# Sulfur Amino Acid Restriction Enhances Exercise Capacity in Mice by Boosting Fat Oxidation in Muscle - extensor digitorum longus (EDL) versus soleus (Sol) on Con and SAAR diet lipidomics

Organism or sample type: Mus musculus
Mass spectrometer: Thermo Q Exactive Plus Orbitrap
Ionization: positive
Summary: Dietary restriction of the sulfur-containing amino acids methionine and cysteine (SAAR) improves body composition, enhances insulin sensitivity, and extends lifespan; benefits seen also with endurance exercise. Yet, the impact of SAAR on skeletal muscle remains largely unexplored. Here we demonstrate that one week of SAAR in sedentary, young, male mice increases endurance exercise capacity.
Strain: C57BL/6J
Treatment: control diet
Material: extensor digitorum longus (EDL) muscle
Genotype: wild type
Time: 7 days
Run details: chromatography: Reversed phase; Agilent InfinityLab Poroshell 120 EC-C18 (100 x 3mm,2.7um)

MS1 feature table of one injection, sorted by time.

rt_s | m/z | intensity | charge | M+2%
1229 | 886.794 | 3.8e5 | - | -
1231 | 907.770 | 1.8e6 | 1 | -
1231 | 808.774 | 1.0e6 | 1 | -
1231 | 958.840 | 7.4e5 | - | -
1231 | 563.612 | 5.6e5 | 1 | -
1231 | 880.776 | 5.6e5 | 1 | -
1231 | 629.549 | 4.6e5 | - | -
1231 | 806.759 | 4.3e5 | 1 | -
1231 | 923.746 | 3.2e5 | - | -
1232 | 882.791 | 2.6e6 | 1 | -
1232 | 998.911 | 1.4e6 | 1 | -
1232 | 906.791 | 1.2e6 | 1 | -
1232 | 938.816 | 6.0e5 | 1 | -
1233 | 978.848 | 2.1e6 | 1 | -
1233 | 933.787 | 8.9e5 | 1 | -
1233 | 791.704 | 8.7e5 | 1 | -
1235 | 956.860 | 2.9e6 | 1 | -
1235 | 832.775 | 1.0e6 | 1 | -
1235 | 932.806 | 3.6e5 | 1 | -
1236 | 964.831 | 6.7e5 | 1 | -
1238 | 834.791 | 2.7e6 | 1 | 18
1238 | 858.791 | 1.4e6 | 1 | -
1238 | 577.628 | 1.1e6 | 1 | -
1238 | 940.831 | 7.4e5 | - | -
1238 | 702.648 | 5.0e5 | - | -
1239 | 594.654 | 2.1e6 | 1 | 9
1239 | 908.862 | 1.8e6 | 1 | 22
1239 | 884.806 | 1.5e6 | 1 | -
1240 | 934.821 | 1.1e6 | 1 | -
1240 | 551.503 | 8.3e5 | 1 | -
1240 | 857.756 | 6.7e5 | 1 | -
1242 | 910.817 | 1.5e6 | 1 | 20
1242 | 579.534 | 1.5e6 | 1 | -
1242 | 692.634 | 4.1e5 | 1 | -
1243 | 883.771 | 1.4e6 | 1 | 18
1244 | 942.847 | 1.9e6 | 1 | -
1244 | 577.519 | 1.2e6 | 1 | -
1244 | 950.874 | 6.8e5 | 1 | -
1246 | 605.550 | 1.7e6 | 1 | -
1246 | 877.990 | 3.1e5 | - | -
1247 | 760.585 | 9.2e5 | - | -
1247 | 976.890 | 7.8e5 | 1 | -
1247 | 808.579 | 3.1e5 | - | -
1250 | 909.787 | 1.6e6 | 1 | -
1250 | 903.966 | 4.2e5 | - | -
1251 | 808.775 | 1.0e6 | - | -
1251 | 631.565 | 5.3e5 | 1 | -
1251 | 960.859 | 3.6e5 | 1 | -
1256 | 868.824 | 4.6e5 | - | -
